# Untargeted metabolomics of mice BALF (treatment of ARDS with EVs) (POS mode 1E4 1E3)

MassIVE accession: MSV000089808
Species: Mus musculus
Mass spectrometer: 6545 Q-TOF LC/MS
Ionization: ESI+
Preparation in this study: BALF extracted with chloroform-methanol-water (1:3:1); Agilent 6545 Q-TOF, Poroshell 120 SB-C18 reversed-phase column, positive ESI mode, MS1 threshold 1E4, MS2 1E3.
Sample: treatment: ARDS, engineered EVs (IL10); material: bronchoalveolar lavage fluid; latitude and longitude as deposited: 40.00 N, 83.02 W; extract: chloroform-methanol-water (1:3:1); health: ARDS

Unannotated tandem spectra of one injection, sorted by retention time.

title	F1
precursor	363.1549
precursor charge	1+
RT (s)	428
mass/charge, rel_int
61.0116, 0.075
80.9467, 0.031
109.9972, 0.024
119.0872, 0.093
141.0186, 0.068
143.0181, 0.070
171.0348, 0.024
188.9080, 0.020
189.0423, 0.280
189.0656, 0.032
233.0700, 0.730
245.0683, 0.020
257.0760, 0.102
265.0880, 0.108
271.8731, 0.028
276.8829, 0.032
277.0965, 1.000
284.8978, 0.043
287.1106, 0.073
292.9142, 0.044
295.1105, 0.052
299.1097, 0.038
302.1333, 0.051
303.1449, 0.138
305.1514, 0.124
310.8326, 0.039
310.8971, 0.078
313.8257, 0.022
327.8782, 0.082
331.1378, 0.996
333.7741, 0.049
345.1495, 0.098

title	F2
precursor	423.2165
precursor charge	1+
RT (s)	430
mass/charge, rel_int
88.0380, 0.033
123.0434, 0.015
140.0465, 0.060
155.0524, 0.027
172.0096, 0.053
212.9194, 0.027
225.1162, 0.015
229.0758, 0.020
229.7454, 0.041
255.0821, 0.025
261.1173, 0.014
262.1386, 0.049
265.0613, 0.014
275.0628, 0.022
277.9123, 0.017
279.1569, 0.011
287.1487, 0.011
301.0235, 0.017
316.0626, 0.034
329.8326, 0.016
330.8738, 0.011
347.0754, 0.021
347.1677, 0.120
359.8551, 0.020
367.8013, 0.012
369.7690, 0.012
379.1878, 0.017
386.9292, 0.014
391.1919, 0.469
392.1925, 0.011
393.2469, 0.173
394.1747, 0.012
397.9171, 0.057
405.1847, 0.054
405.2289, 0.032
423.2180, 1.000

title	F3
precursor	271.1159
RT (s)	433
mass/charge, rel_int
83.0071, 0.017
125.0225, 0.074
153.0496, 0.044
169.0680, 0.008
206.8840, 0.026
209.9593, 0.017
238.8404, 0.008
238.8980, 0.011
239.0724, 0.011
239.8580, 0.005
252.9093, 0.046
252.9655, 0.010
271.1163, 1.000

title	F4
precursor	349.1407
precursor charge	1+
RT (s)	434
mass/charge, rel_int
80.9463, 0.043
126.0265, 0.055
131.0332, 0.030
149.0960, 0.045
155.0308, 0.117
179.0717, 0.060
185.0423, 0.099
189.0445, 0.042
197.0153, 0.066
198.9406, 0.029
204.8882, 0.060
226.9906, 0.043
229.0683, 0.162
229.0999, 0.046
233.0706, 0.114
243.1151, 0.035
252.9046, 0.049
254.9761, 0.034
256.8471, 0.073
257.1327, 0.028
259.1176, 0.107
262.8678, 0.035
273.1296, 0.165
273.3374, 0.068
279.6965, 0.025
280.9008, 0.027
287.1117, 0.095
287.8406, 0.050
293.8295, 0.036
299.9131, 0.025
303.1428, 1.000
317.1205, 0.121
317.1573, 0.236
321.1211, 0.128
331.1360, 0.462
349.1446, 0.908

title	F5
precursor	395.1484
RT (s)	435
mass/charge, rel_int
321.1228, 0.438
322.1781, 0.088
330.7838, 0.050
349.1195, 1.000
350.1181, 0.089
362.9038, 0.059
362.9983, 0.112
363.9468, 0.063

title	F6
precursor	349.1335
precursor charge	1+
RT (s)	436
mass/charge, rel_int
98.0337, 0.081
109.0972, 0.191
136.9290, 0.053
140.0797, 0.035
167.1036, 0.019
179.0689, 0.125
189.0395, 0.031
229.0638, 0.079
229.7958, 0.030
252.8598, 0.048
258.9937, 0.100
259.0839, 0.130
259.1154, 0.107
262.7861, 0.014
273.1289, 0.041
275.1123, 0.016
277.0907, 0.079
280.9033, 0.102
286.9023, 0.064
287.1399, 0.020
289.1785, 0.023
290.3287, 0.138
295.1878, 0.102
295.8297, 0.017
302.8194, 0.046
303.1405, 0.471
303.2582, 0.042
317.1602, 0.228
321.1204, 0.232
322.1207, 0.022
322.8330, 0.041
331.1372, 0.406
345.0300, 0.011
349.1343, 1.000

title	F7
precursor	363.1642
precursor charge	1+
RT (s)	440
mass/charge, rel_int
145.0468, 0.022
145.0679, 0.029
159.0310, 0.068
170.0536, 0.027
181.0137, 0.027
241.1401, 0.023
245.0756, 0.054
246.0464, 0.034
277.0957, 0.129
289.8858, 0.065
313.8377, 0.022
331.1364, 1.000
332.1401, 0.071
363.1631, 0.987

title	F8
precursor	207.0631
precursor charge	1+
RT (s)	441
mass/charge, rel_int
84.9590, 0.676
84.9914, 0.021
86.9544, 0.623
98.9757, 0.340
111.0148, 0.087
126.9590, 0.054
131.0095, 0.226
146.9307, 0.128
156.9740, 0.073
160.9421, 0.080
162.9505, 0.175
163.0742, 1.000
168.9911, 0.123
174.9291, 0.343
174.9751, 0.347
188.9126, 0.759

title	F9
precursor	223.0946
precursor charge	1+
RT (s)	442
mass/charge, rel_int
84.9582, 0.378
128.9453, 0.214
128.9635, 0.163
135.0788, 0.317
135.1096, 0.021
160.9371, 0.335
169.0138, 0.126
172.9352, 0.066
173.9597, 0.326
187.9113, 0.544
190.9066, 0.181
190.9380, 0.279
191.0490, 0.105
194.9363, 0.456
204.9807, 0.278
204.9987, 0.043
205.0829, 0.712
205.8854, 0.089
223.0912, 1.000

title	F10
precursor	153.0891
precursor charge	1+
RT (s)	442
mass/charge, rel_int
77.0181, 0.075
84.9564, 0.230
88.9089, 0.328
88.9522, 0.579
90.9932, 1.000
104.9571, 0.247
105.0103, 0.166
120.9513, 0.623
121.0036, 0.766
121.0436, 0.043
121.9311, 0.247
122.0822, 0.023
133.0218, 0.343
133.0618, 0.022
139.0187, 0.501
139.0739, 0.029

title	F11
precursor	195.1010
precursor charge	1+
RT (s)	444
mass/charge, rel_int
84.9599, 1.000
95.0880, 0.169
98.9865, 0.187
100.9363, 0.073
116.9835, 0.025
119.0095, 0.141
130.9435, 0.101
139.0017, 0.062
146.9262, 0.105
147.0222, 0.198
148.9596, 0.085
149.8337, 0.020
150.8670, 0.044
151.0404, 0.197
151.8123, 0.028
176.8764, 0.080
177.1144, 0.037
192.8674, 0.047
195.0976, 0.095

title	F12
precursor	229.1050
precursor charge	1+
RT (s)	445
mass/charge, rel_int
83.0866, 0.091
84.9599, 0.850
88.9532, 0.714
95.0483, 0.122
99.0413, 0.546
99.0804, 0.027
106.9346, 0.086
111.0438, 0.167
136.9370, 0.368
145.0723, 0.187
148.1042, 0.224
148.9648, 0.237
152.8671, 0.161
153.9051, 0.204
155.0688, 0.052
160.9047, 0.234
164.9588, 0.063
165.2043, 0.035
166.9755, 0.261
178.1020, 0.082
178.9875, 0.129
180.9876, 0.085
182.9284, 0.121
183.0369, 0.150
184.9057, 0.063
192.9321, 0.092
192.9887, 0.042
196.8806, 0.121
196.9893, 0.319
197.0762, 1.000
197.1102, 0.094
197.1492, 0.039
199.2235, 0.096
201.0439, 0.280
211.0048, 0.335
229.1045, 0.920

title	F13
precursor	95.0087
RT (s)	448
mass/charge, rel_int
62.9483, 0.060
67.0535, 0.152
67.0832, 0.009
76.0058, 0.018
76.9963, 0.089
85.9969, 0.013
92.9921, 0.117
93.0697, 0.136
95.0094, 1.000

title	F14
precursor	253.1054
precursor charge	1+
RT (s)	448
mass/charge, rel_int
53.0006, 0.171
78.0040, 0.169
84.9605, 1.000
135.0428, 0.141
145.0134, 0.227
157.0364, 0.219
173.9209, 0.088
176.9466, 0.121
188.9419, 0.056
188.9711, 0.034
189.0103, 0.313
190.9420, 0.146
191.0536, 0.228
191.1019, 0.021
191.1451, 0.022
192.0173, 0.206
192.9652, 0.224
195.0954, 0.065
202.9539, 0.121
206.9739, 0.048
207.9499, 0.062
214.9539, 0.213
216.9351, 0.118
217.1294, 0.043
220.9523, 0.183
234.9594, 0.342
240.1322, 0.051
253.1036, 0.383

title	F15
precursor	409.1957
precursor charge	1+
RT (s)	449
mass/charge, rel_int
55.0537, 0.068
85.0139, 0.066
111.0400, 0.184
126.0275, 0.114
126.0632, 0.081
127.0373, 0.132
142.0599, 0.051
145.0128, 0.052
148.0591, 0.052
155.0691, 0.175
156.0751, 0.180
170.0935, 0.081
171.0643, 0.053
184.0705, 0.067
184.1068, 0.054
186.0887, 0.214
199.0591, 0.114
199.0937, 0.329
215.0898, 0.101
217.1059, 0.062
228.0942, 0.057
233.0688, 0.172
243.1141, 0.072
247.1153, 0.051
259.0873, 0.051
271.1078, 0.060
273.1302, 0.132
289.1279, 0.099
291.1443, 0.057
345.1527, 0.208
361.1473, 0.499
363.1686, 0.074
365.1483, 0.222
377.1800, 1.000
391.1626, 0.104
391.1989, 0.174

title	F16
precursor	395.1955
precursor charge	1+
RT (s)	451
mass/charge, rel_int
155.0678, 0.025
331.1740, 0.025
372.2332, 0.022
377.1796, 1.000

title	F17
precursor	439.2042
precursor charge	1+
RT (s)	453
mass/charge, rel_int
84.0189, 0.050
111.0407, 0.054
128.0429, 0.023
129.0522, 0.021
155.0650, 0.029
157.0447, 0.033
197.1102, 0.024
201.0743, 0.030
227.0459, 0.026
231.0856, 0.026
274.1182, 0.067
275.0958, 0.060
277.0934, 0.037
285.1436, 0.065
287.1042, 0.046
287.1296, 0.053
315.1109, 0.030
317.1554, 0.043
349.2982, 0.036
367.8207, 0.048
375.1769, 0.054
377.1793, 0.273
391.1706, 0.082
393.1963, 0.139
407.1870, 0.076
419.1967, 0.067
421.1860, 1.000
422.1853, 0.073

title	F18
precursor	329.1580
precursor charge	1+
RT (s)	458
mass/charge, rel_int
80.0269, 0.062
95.0451, 0.249
121.0608, 0.105
123.0436, 0.188
125.0154, 0.171
126.0293, 0.097
133.0667, 0.113
135.1165, 0.081
137.0563, 0.215
155.0634, 0.087
172.0687, 0.079
183.0605, 0.664
184.9521, 0.093
197.0047, 0.101
197.0781, 1.000
199.0274, 0.077
199.0962, 0.072
206.9525, 0.074
210.9890, 0.071
224.9170, 0.108
225.0748, 0.078
229.1171, 0.072
229.8257, 0.072
231.0866, 0.230
241.9153, 0.093
246.8943, 0.083
246.9374, 0.097
255.1211, 0.087
259.9363, 0.073
274.9129, 0.216
278.9420, 0.068
292.8762, 0.063
292.9163, 0.074
292.9576, 0.116
308.9300, 0.083
329.1592, 0.294

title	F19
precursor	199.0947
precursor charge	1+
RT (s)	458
mass/charge, rel_int
58.0624, 0.034
69.0713, 0.556
84.9596, 0.424
100.9674, 0.269
120.9349, 0.115
122.9472, 0.039
122.9708, 0.657
123.0841, 0.501
134.9425, 0.320
134.9928, 0.303
135.0163, 0.043
136.9064, 0.445
136.9319, 0.287
138.9608, 0.566
148.9632, 0.445
150.9982, 0.426
166.9599, 0.634
180.9227, 0.201
180.9736, 0.090
181.0719, 0.211
199.0937, 1.000

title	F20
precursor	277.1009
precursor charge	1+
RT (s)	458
mass/charge, rel_int
56.9633, 0.074
62.9810, 0.090
73.0268, 0.173
96.9952, 0.079
112.9904, 0.150
115.0051, 0.470
126.9687, 0.082
141.0198, 0.146
168.9781, 0.042
173.0481, 1.000
173.7954, 0.041
185.0148, 0.040
187.9498, 0.100
189.0943, 0.042
194.9078, 0.039
201.9008, 0.051
202.8942, 0.067
212.9865, 0.077
213.0678, 0.032
214.0842, 0.045
219.9007, 0.112
222.9164, 0.026
226.8917, 0.173
226.9052, 0.180
229.0760, 0.431
231.0893, 0.680
231.2019, 0.021
232.0942, 0.054
241.8416, 0.050
244.9108, 0.064
245.0082, 0.050
245.8912, 0.040
258.9069, 0.098
258.9477, 0.068
259.9447, 0.083
277.1044, 0.548

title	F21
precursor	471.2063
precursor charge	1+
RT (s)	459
mass/charge, rel_int
68.0239, 0.329
111.0420, 0.342
112.0506, 0.323
126.0649, 0.198
127.0353, 0.184
139.0741, 0.224
142.0590, 0.130
155.0659, 0.198
156.0774, 0.586
165.0598, 0.133
169.0865, 0.211
170.0567, 0.178
171.0638, 0.270
184.1096, 0.114
186.0887, 0.240
199.0923, 0.434
200.1006, 0.468
214.1176, 0.344
229.1082, 0.115
230.1139, 0.182
243.1243, 0.547
256.9072, 0.175
259.1176, 0.269
261.0985, 0.163
285.1018, 0.213
305.1548, 1.000
317.1602, 0.895
333.1496, 0.227
336.7804, 0.209
363.1612, 0.293
366.1001, 0.187
392.8658, 0.167
409.1775, 0.151
415.3468, 0.130
437.1932, 0.118
453.1913, 0.617

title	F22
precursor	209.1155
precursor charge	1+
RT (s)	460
mass/charge, rel_int
84.9588, 0.787
84.9849, 0.064
130.9649, 0.689
130.9893, 0.072
132.9421, 0.246
133.0660, 0.201
149.0244, 0.248
161.9251, 0.358
170.9318, 0.326
172.9352, 0.027
176.9620, 0.372
190.9385, 0.186
192.9076, 0.031
209.1134, 1.000

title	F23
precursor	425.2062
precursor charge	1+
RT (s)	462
mass/charge, rel_int
83.0113, 0.052
111.0428, 0.035
112.0483, 0.022
142.0603, 0.036
172.0726, 0.024
186.0858, 0.023
187.1165, 0.021
196.9544, 0.048
201.0773, 0.042
202.0836, 0.030
203.0343, 0.024
216.0941, 0.043
233.0682, 0.022
243.0873, 0.025
278.9736, 0.024
281.0941, 0.026
291.1246, 0.032
302.0141, 0.021
303.1350, 0.027
309.1335, 0.054
317.1593, 0.034
328.1552, 0.030
331.1710, 0.021
333.1479, 0.035
348.1953, 0.027
349.1815, 0.129
375.1636, 0.093
377.1795, 1.000
379.1907, 0.061
391.1998, 0.043
392.1951, 0.066
393.1984, 0.324
399.1767, 0.041
407.1886, 0.410

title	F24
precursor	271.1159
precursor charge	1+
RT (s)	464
mass/charge, rel_int
55.0565, 0.031
56.9649, 0.311
122.0367, 0.444
124.9874, 0.141
125.0183, 0.177
137.0573, 0.255
150.8962, 0.211
154.9131, 0.390
194.9316, 0.499
206.8887, 0.229
207.0096, 0.174
217.2277, 0.070
220.9240, 1.000
220.9913, 0.039
224.9112, 0.466
234.8422, 0.393
252.9057, 0.591
271.1130, 0.529

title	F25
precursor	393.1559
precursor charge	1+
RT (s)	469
mass/charge, rel_int
52.9997, 0.037
95.0449, 0.022
96.0152, 0.023
111.0402, 0.011
126.0287, 0.020
141.0549, 0.013
170.0563, 0.069
183.0652, 0.029
185.0437, 0.017
200.0641, 0.026
201.0676, 0.018
229.0672, 0.064
233.0704, 0.022
235.1504, 0.017
243.0816, 0.011
257.1054, 0.021
258.1107, 0.035
272.1318, 0.028
273.0940, 0.034
277.1025, 0.047
283.0415, 0.017
289.1255, 0.031
306.3700, 0.047
317.1605, 0.033
328.8623, 0.038
333.1598, 0.019
335.1119, 0.023
347.1691, 0.229
356.9710, 0.012
361.1507, 0.009
361.1844, 0.116
365.1542, 0.032
374.8367, 0.012
375.1263, 0.010
375.1654, 0.075
393.1578, 1.000

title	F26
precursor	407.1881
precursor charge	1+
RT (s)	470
mass/charge, rel_int
127.0867, 0.018
189.0409, 0.029
233.0702, 0.112
270.8715, 0.020
276.0425, 0.017
277.0976, 0.066
284.1678, 0.037
303.1068, 0.016
321.1232, 0.203
324.8337, 0.041
324.8771, 0.017
375.1626, 0.652
376.1537, 0.022
379.1401, 0.036
407.1904, 1.000

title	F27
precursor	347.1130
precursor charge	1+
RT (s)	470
mass/charge, rel_int
80.9471, 0.061
95.0474, 0.067
113.9771, 0.114
144.9917, 0.022
159.0365, 0.008
169.0189, 0.046
191.9768, 0.013
204.8904, 0.018
206.1446, 0.010
223.0738, 0.018
241.0985, 0.040
266.9137, 0.043
268.8769, 0.015
268.9054, 0.017
269.0968, 0.052
270.8463, 0.076
282.9258, 0.047
284.0724, 0.019
292.9142, 0.017
296.9090, 0.105
301.1250, 0.015
302.1028, 0.074
315.1154, 0.070
319.1215, 0.033
347.1121, 1.000

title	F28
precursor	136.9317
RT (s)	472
mass/charge, rel_int
74.9296, 0.006
86.9561, 0.046
101.0090, 0.011
103.9956, 0.011
105.0084, 0.015
106.9972, 0.038
118.9199, 0.064
119.0088, 0.185
119.0190, 0.160
123.9978, 0.014
134.9324, 0.007
136.9313, 1.000

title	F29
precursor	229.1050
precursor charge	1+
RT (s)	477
mass/charge, rel_int
73.0651, 0.435
73.0880, 0.041
73.1044, 0.031
80.0218, 0.126
84.9597, 0.667
85.0057, 0.017
97.0644, 0.181
136.9256, 0.177
142.9894, 0.053
151.0237, 0.164
153.0950, 0.136
161.8780, 0.310
164.9334, 0.483
165.0034, 0.022
167.8322, 0.131
167.8547, 0.026
178.9089, 0.248
192.9295, 0.395
192.9897, 0.150
210.9979, 0.134
211.1845, 0.209
229.1035, 1.000

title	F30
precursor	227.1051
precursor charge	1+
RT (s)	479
mass/charge, rel_int
84.9600, 0.215
89.0573, 0.083
95.0518, 0.071
100.9904, 0.319
123.1171, 0.039
128.9610, 0.024
139.0484, 0.037
139.0688, 0.060
139.0820, 0.016
141.0402, 0.042
145.0153, 0.117
148.9586, 0.097
161.0647, 0.380
161.1209, 0.010
171.0304, 0.051
174.0718, 0.117
174.9608, 0.069
174.9885, 0.008
176.9584, 0.063
183.0760, 0.035
189.0441, 0.305
189.1230, 0.018
205.0913, 0.299
205.1629, 0.008
206.0250, 0.012
215.0562, 0.065
227.1052, 1.000

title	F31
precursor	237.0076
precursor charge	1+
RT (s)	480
mass/charge, rel_int
60.9397, 0.153
84.9576, 0.051
128.9492, 0.052
132.9985, 0.374
147.0112, 0.063
160.8914, 0.150
160.9886, 0.117
165.0942, 0.324
172.8503, 0.219
172.9368, 0.082
172.9937, 0.061
187.0184, 0.143
190.9399, 0.182
191.1060, 0.181
191.9005, 0.192
192.9395, 0.180
201.0237, 0.222
204.9823, 1.000
205.0286, 0.039
206.2444, 0.059
211.0303, 0.259
217.1909, 0.023
218.9396, 0.186

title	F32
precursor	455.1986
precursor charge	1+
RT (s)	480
mass/charge, rel_int
55.0023, 0.063
73.0272, 0.039
85.0625, 0.077
100.9897, 0.075
126.0621, 0.045
145.0179, 0.086
155.0659, 0.054
177.1498, 0.049
184.0671, 0.049
189.0435, 0.330
199.0950, 0.036
214.0791, 0.057
231.0547, 0.045
233.0705, 0.435
243.0826, 0.041
258.1035, 0.050
259.0894, 0.055
277.0948, 0.130
289.1233, 0.068
303.1136, 0.075
319.1380, 0.044
321.1235, 0.080
333.1546, 0.045
343.1744, 0.079
351.0102, 0.028
361.1435, 0.170
363.1463, 0.091
365.1599, 0.028
397.1747, 0.028
407.1848, 0.068
409.1784, 0.140
421.1630, 0.030
421.1999, 0.052
423.2030, 0.055
437.1798, 1.000
445.1918, 0.052

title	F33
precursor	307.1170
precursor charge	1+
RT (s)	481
mass/charge, rel_int
69.0702, 0.159
73.0628, 0.021
87.0429, 0.325
89.0563, 0.015
127.0417, 0.080
127.0776, 0.007
143.0268, 0.040
169.0145, 0.043
171.0623, 0.020
187.0641, 0.046
190.0608, 0.037
195.1488, 0.027
197.0143, 0.036
201.1030, 0.080
204.9802, 0.054
208.9835, 0.035
210.8508, 0.051
216.8898, 0.045
218.0442, 0.051
224.9032, 0.089
224.9309, 0.011
224.9894, 0.167
225.0207, 0.011
226.8501, 0.039
243.0433, 0.025
251.0845, 0.025
255.9159, 0.077
256.9284, 0.040
271.0238, 0.010
276.8386, 0.025
283.1661, 0.054
289.1614, 0.012
307.1158, 1.000

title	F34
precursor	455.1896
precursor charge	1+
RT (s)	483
mass/charge, rel_int
90.9850, 0.044
100.9886, 0.134
111.0412, 0.078
126.0266, 0.055
145.0058, 0.121
145.0170, 0.109
169.0869, 0.034
171.0416, 0.153
173.0755, 0.035
189.0427, 0.241
199.0744, 0.039
200.0985, 0.068
201.0557, 0.099
203.0533, 0.095
227.0882, 0.036
230.0929, 0.043
233.0707, 0.751
251.0806, 0.157
260.1039, 0.053
277.0963, 0.253
289.1201, 0.047
303.1078, 0.055
307.1584, 0.039
317.1273, 0.036
318.1606, 0.112
319.1411, 0.215
321.1224, 0.131
361.1494, 0.168
362.1520, 0.040
365.1484, 0.081
409.1786, 0.240
425.2108, 0.083
434.6757, 0.044
435.1781, 0.048
437.1804, 1.000
438.1774, 0.053

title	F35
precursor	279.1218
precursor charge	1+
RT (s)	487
mass/charge, rel_int
72.0444, 0.073
72.0554, 0.023
80.0483, 0.024
115.0059, 0.052
125.0029, 0.025
129.1031, 0.008
136.9318, 0.111
143.0026, 0.082
165.0318, 0.135
174.9543, 0.078
184.8282, 0.052
184.8581, 0.019
187.0043, 0.103
189.0370, 0.043
191.1081, 0.243
198.9054, 0.020
214.8545, 0.009
214.9416, 0.107
217.0629, 0.043
217.0899, 0.009
221.9593, 0.050
228.9772, 0.075
229.9769, 0.014
233.0683, 0.031
233.1136, 0.063
234.1491, 0.027
242.9298, 0.050
243.0027, 0.029
246.9558, 0.083
249.2128, 0.153
249.2426, 0.027
260.9081, 0.031
260.9496, 0.092
261.1085, 0.123
264.9687, 0.063
279.1231, 1.000

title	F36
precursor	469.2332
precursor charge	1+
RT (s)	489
mass/charge, rel_int
111.0422, 0.068
153.0512, 0.023
169.0813, 0.023
185.0825, 0.033
200.1040, 0.047
214.1166, 0.049
215.0306, 0.024
243.1190, 0.048
245.0947, 0.041
277.0938, 0.051
309.1371, 0.021
333.1525, 0.046
340.8783, 0.058
347.1662, 0.032
361.1837, 0.023
375.2013, 0.037
377.1816, 0.044
377.2043, 0.028
393.2098, 0.062
396.9587, 0.038
407.1895, 0.028
419.1782, 0.047
421.2029, 1.000
423.2150, 0.124
432.9504, 0.024
435.2240, 0.020
436.2152, 0.067
436.2360, 0.091
437.2306, 0.121
451.2129, 0.305

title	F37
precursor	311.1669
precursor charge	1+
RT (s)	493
mass/charge, rel_int
73.0278, 1.000
75.0457, 0.147
86.0325, 0.034
89.0621, 0.127
95.0470, 0.157
96.0446, 0.198
96.0643, 0.040
133.0885, 0.076
138.0641, 0.132
187.8608, 0.043
197.0791, 0.024
204.9774, 0.100
207.0958, 0.182
210.8600, 0.081
223.0898, 0.093
227.1038, 0.105
232.9540, 0.091
233.1034, 0.211
233.8665, 0.186
233.8941, 0.042
246.9240, 0.088
247.0316, 0.175
247.0613, 0.090
247.9119, 0.069
249.1048, 0.050
251.1608, 0.081
256.8899, 0.087
260.9479, 0.063
265.1010, 0.079
267.1184, 0.102
282.8800, 0.042
293.1376, 0.122

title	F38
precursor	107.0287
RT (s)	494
mass/charge, rel_int
60.9846, 0.030
74.9313, 0.109
75.0036, 0.070
77.0151, 0.068
81.0807, 0.008
82.9595, 0.031
88.9548, 0.085
89.0195, 0.091
93.0116, 0.034
107.0281, 1.000

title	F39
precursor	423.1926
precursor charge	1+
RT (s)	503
mass/charge, rel_int
95.0089, 0.025
216.0941, 0.039
223.1023, 0.027
247.1137, 0.037
258.1088, 0.028
273.1272, 0.033
315.1430, 0.027
359.1680, 0.032
405.1736, 1.000
410.1297, 0.022

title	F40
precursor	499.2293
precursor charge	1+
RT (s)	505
mass/charge, rel_int
73.0277, 0.054
107.0464, 0.122
126.0278, 0.100
145.0161, 0.055
147.0755, 0.074
155.0668, 0.059
189.0417, 0.178
200.1016, 0.060
215.0607, 0.096
215.0917, 0.038
227.0843, 0.043
231.0805, 0.043
233.0680, 0.267
243.1175, 0.055
244.1096, 0.054
245.0816, 0.051
259.0812, 0.075
271.1523, 0.061
274.0759, 0.038
277.0526, 0.040
277.0966, 0.205
299.1742, 0.041
321.1192, 0.130
333.1541, 0.059
345.1536, 0.048
345.6613, 0.086
363.1636, 0.078
365.1479, 0.151
383.0245, 0.051
417.1659, 0.043
423.2124, 0.096
435.2090, 0.100
467.2396, 0.088
481.1314, 0.073
481.2082, 1.000
482.1719, 0.039
